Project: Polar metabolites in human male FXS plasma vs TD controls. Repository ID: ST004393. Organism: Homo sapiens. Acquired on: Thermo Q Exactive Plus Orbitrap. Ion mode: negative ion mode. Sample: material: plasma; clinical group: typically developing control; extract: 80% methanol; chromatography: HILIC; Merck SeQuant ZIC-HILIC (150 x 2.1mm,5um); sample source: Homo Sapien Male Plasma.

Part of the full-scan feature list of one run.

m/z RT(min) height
370.869 5.11 1.9e5
288.909 5.11 1.2e5
193.090 5.11 1.0e5
168.049 5.11 9.0e4
161.064 5.11 7.4e4
411.090 5.11 7.0e4
286.912 5.11 2.0e5
269.979 5.11 1.4e5
271.975 5.11 7.0e4
173.957 5.13 8.2e5
270.976 5.13 6.2e5
310.902 5.13 5.1e5
288.986 5.13 3.7e5
155.946 5.13 3.5e5
156.943 5.13 2.9e5
194.939 5.13 2.3e5
146.045 5.13 2.1e5
91.039 5.13 1.9e5
294.889 5.13 1.2e5
311.902 5.13 1.1e5
268.998 5.13 1.1e5
136.990 5.13 1.0e5
287.990 5.13 9.3e4
485.134 5.13 8.9e4
289.986 5.13 7.6e4
96.976 5.16 5.8e5
186.045 5.16 4.4e5
221.012 5.16 4.2e5
129.031 5.16 1.7e5
255.100 5.16 1.4e5
192.997 5.16 1.0e5
206.046 5.16 8.9e4
136.039 5.16 8.7e4
231.099 5.16 8.2e4
227.068 5.16 7.5e4
134.972 5.18 8.6e4
89.020 5.20 5.8e5
89.026 5.20 5.3e5
194.045 5.20 1.2e5
190.050 5.20 1.0e5
